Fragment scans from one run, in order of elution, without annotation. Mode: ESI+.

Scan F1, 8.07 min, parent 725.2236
[725.234, 100] [335.125, 38] [413.272, 17] [664.967, 12] [707.092, 9] [665.478, 9] [335.113, 8] [59.060, 4] [59.071, 4] [665.463, 3].

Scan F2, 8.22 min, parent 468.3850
[468.390, 100] [283.175, 55] [451.367, 19] [177.113, 14] [451.293, 12] [133.086, 12] [88.115, 9] [89.059, 8] [102.130, 7] [451.451, 5] [381.209, 5] [240.277, 4] [215.970, 4] [139.051, 3] [239.151, 3] [350.200, 2] [347.998, 2] [304.047, 2] [295.198, 2] [408.260, 1].

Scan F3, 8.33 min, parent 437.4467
[392.287, 100] [149.023, 65] [88.113, 32] [150.026, 32] [437.444, 26] [167.034, 10] [280.164, 8] [391.285, 6] [279.156, 6] [168.041, 5] [262.148, 5] [377.201, 4] [420.312, 4] [256.964, 3] [57.076, 3] [350.335, 3] [113.131, 3] [354.210, 2] [336.188, 2] [261.148, 2].

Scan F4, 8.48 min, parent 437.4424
[392.287, 100] [149.023, 90] [88.114, 47] [150.027, 29] [437.438, 28] [391.277, 17] [167.033, 13] [377.238, 10] [279.160, 10] [256.967, 10] [420.303, 8] [420.322, 8] [280.164, 7] [84.083, 7] [261.144, 6] [402.230, 6] [168.038, 6] [377.211, 6] [354.261, 6] [350.225, 4] [262.152, 4] [114.134, 3] [197.129, 3] [350.345, 3] [113.135, 3] [354.237, 3] [57.075, 2] [89.115, 2].

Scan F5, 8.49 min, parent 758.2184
[758.220, 100] [281.051, 18] [503.107, 13] [429.087, 10] [341.018, 8] [355.070, 6] [415.037, 5] [221.084, 3] [147.065, 2] [326.967, 2] [207.032, 2] [295.105, 1] [267.000, 1] [741.193, 1].

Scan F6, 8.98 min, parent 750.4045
[709.378, 100] [750.400, 16] [88.113, 6].

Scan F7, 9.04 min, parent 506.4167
[506.423, 100] [116.143, 92] [88.114, 68] [471.228, 7] [102.128, 4].

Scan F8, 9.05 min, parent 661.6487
[626.612, 100] [661.649, 11] [346.336, 8] [360.353, 7].

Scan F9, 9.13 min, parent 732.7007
[732.699, 100] [88.113, 14] [547.333, 2] [715.526, 1].

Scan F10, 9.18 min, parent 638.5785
[281.275, 100] [621.586, 66] [151.151, 33].

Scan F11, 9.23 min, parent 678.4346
[643.637, 100] [642.635, 14] [361.357, 5] [362.358, 5] [641.630, 5] [661.648, 3] [363.361, 3] [360.353, 2].

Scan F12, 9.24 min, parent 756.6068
[756.604, 100] [696.585, 37] [337.242, 23] [397.293, 2] [416.309, 1].

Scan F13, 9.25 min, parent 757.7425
[757.741, 100] [697.588, 32] [100.114, 24] [337.242, 12] [338.245, 9] [696.585, 4] [83.086, 2] [398.294, 2] [397.302, 1].

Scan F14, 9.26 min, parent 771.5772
[771.581, 100] [711.565, 28] [640.623, 18] [352.218, 17] [753.570, 11] [431.291, 8] [431.274, 6] [360.352, 5] [706.497, 4] [711.591, 3] [706.448, 3] [754.511, 3] [664.379, 2] [491.298, 2] [754.544, 2] [88.121, 1] [370.228, 1] [114.093, 1].

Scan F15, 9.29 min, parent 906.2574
[906.257, 100] [429.088, 19] [355.069, 14] [341.018, 5] [281.051, 4] [221.084, 3] [889.230, 2] [503.107, 2] [415.037, 1] [295.103, 1] [207.032, 1] [266.999, 1] [147.066, 1] [400.982, 1] [489.054, 1] [577.127, 1] [651.145, 1] [369.122, 1].

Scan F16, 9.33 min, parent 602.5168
[602.518, 100] [88.114, 54] [537.260, 3] [555.271, 3] [525.221, 2] [585.453, 1] [133.090, 1].

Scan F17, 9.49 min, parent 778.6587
[743.620, 100] [778.656, 81] [473.330, 30] [221.048, 18] [725.609, 12] [761.630, 10] [461.292, 7] [713.574, 4] [237.042, 4] [193.016, 3] [491.344, 3] [760.653, 3] [489.328, 3] [731.577, 3] [209.010, 2].

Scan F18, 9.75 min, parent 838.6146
[838.626, 100] [761.504, 41] [773.541, 27] [791.553, 23] [533.752, 3] [521.261, 3] [803.582, 3] [821.601, 3] [613.887, 1].

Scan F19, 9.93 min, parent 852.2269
[852.226, 100] [547.765, 27] [548.772, 23] [611.877, 18] [612.883, 11] [549.779, 11] [613.890, 3] [546.755, 2] [610.878, 2] [550.786, 2] [817.661, 1] [816.663, 1].

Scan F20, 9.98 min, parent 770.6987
[770.702, 100] [88.113, 13] [705.455, 10] [524.470, 5] [753.516, 5] [525.476, 5] [663.405, 4] [579.544, 3] [735.505, 3] [511.469, 2] [497.429, 2] [496.435, 2] [663.355, 2] [510.446, 2] [339.349, 2] [539.499, 2] [511.450, 2] [735.528, 1] [735.593, 1] [705.509, 1] [581.554, 1] [753.557, 1] [705.478, 1] [510.481, 1] [497.451, 1] [380.286, 1].

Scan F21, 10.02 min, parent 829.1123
[829.110, 100] [742.007, 37] [88.113, 21] [577.848, 2] [659.915, 1].

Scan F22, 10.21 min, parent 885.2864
[885.289, 100] [580.829, 40] [581.834, 23] [612.885, 22] [613.891, 11] [579.822, 3] [582.838, 2] [611.879, 2] [614.897, 1].

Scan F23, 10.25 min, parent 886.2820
[886.292, 100] [581.835, 56] [613.893, 31] [580.836, 6] [582.840, 4] [614.891, 4] [743.455, 2] [612.881, 2].

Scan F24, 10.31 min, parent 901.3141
[901.316, 100] [596.857, 37] [612.882, 21] [597.861, 21] [613.892, 10] [595.850, 2] [598.868, 1] [611.889, 1].

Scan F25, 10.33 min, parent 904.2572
[904.263, 100] [599.871, 11] [598.864, 10] [615.904, 6] [614.892, 5] [597.864, 4] [613.887, 1] [596.871, 1] [613.909, 1].

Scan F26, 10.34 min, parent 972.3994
[972.399, 100] [937.684, 19] [847.539, 15] [907.634, 12] [622.298, 10] [88.113, 9] [877.614, 5] [667.917, 5] [845.551, 5] [847.558, 5] [74.100, 4] [847.583, 4] [623.284, 3] [641.302, 3] [887.400, 2] [865.555, 2] [611.869, 2] [937.632, 2] [889.590, 2] [912.325, 1] [906.668, 1] [774.541, 1].

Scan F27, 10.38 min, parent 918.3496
[613.891, 100] [918.350, 83] [612.886, 29] [614.900, 29] [615.895, 4] [611.912, 3] [915.418, 2].

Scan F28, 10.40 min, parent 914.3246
[914.325, 100] [610.873, 63] [609.866, 58] [611.879, 51] [612.886, 31] [613.892, 13] [608.860, 7] [614.891, 2].

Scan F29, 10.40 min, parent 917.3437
[612.884, 100] [917.342, 95] [613.890, 74] [611.879, 25] [614.896, 18] [914.414, 2].

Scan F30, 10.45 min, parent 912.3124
[912.314, 100] [608.859, 24] [609.866, 22] [607.853, 19] [610.871, 16] [611.878, 11] [612.885, 6] [613.888, 3] [606.848, 2].

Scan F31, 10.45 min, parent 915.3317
[915.331, 100] [611.878, 38] [610.872, 35] [612.885, 23] [613.891, 8] [609.865, 4] [614.895, 1].

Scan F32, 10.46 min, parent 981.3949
[923.302, 100] [981.389, 84] [964.716, 28] [922.300, 16] [921.266, 14] [964.752, 10] [88.113, 10] [504.109, 5] [655.483, 5] [430.082, 3] [921.176, 3] [922.318, 2].

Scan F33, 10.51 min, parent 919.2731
[614.895, 100] [613.891, 53] [919.264, 18] [615.898, 5] [612.886, 4].

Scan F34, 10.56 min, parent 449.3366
[449.340, 100] [59.064, 54] [366.202, 2] [88.114, 2] [102.130, 1].

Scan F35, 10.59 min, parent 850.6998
[815.657, 100] [850.693, 75] [799.626, 66] [577.517, 28] [547.350, 24] [295.066, 17] [785.609, 16] [833.667, 12] [551.502, 12] [730.422, 6] [533.337, 5] [817.633, 5] [281.054, 3] [787.603, 2].

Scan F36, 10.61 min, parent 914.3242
[914.324, 100] [610.871, 31] [609.865, 25] [611.875, 20] [612.878, 13] [613.891, 5] [608.858, 2] [614.907, 1].

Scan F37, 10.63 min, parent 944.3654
[944.368, 100] [640.915, 12] [641.923, 11] [639.907, 10] [642.929, 9] [608.860, 6] [610.870, 6] [609.868, 6] [607.853, 5] [643.936, 4] [611.875, 3] [644.934, 2] [612.888, 2] [645.939, 2] [638.901, 1] [644.966, 1].

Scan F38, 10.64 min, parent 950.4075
[950.407, 100] [645.948, 53] [613.891, 27] [646.950, 5] [644.940, 5] [614.897, 3] [612.885, 2].

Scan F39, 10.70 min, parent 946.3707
[946.383, 100] [641.924, 14] [642.930, 12] [643.931, 11] [610.866, 6] [644.943, 5] [611.884, 4] [611.855, 4] [861.616, 3] [645.929, 3] [644.962, 3] [645.956, 2] [886.397, 2] [612.870, 1] [609.856, 1] [640.906, 1] [886.596, 1] [842.178, 1] [743.504, 1] [613.888, 1] [883.458, 1] [823.165, 1] [642.967, 1] [612.880, 1].

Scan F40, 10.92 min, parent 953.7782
[871.774, 100] [953.772, 58] [846.537, 8] [846.572, 4] [622.301, 3] [936.684, 3] [621.300, 3] [876.614, 2] [906.629, 2].

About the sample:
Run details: material: lipid standards; method: reversed-phase LC-MS, positive mode, QTOF; run type: standard
Study: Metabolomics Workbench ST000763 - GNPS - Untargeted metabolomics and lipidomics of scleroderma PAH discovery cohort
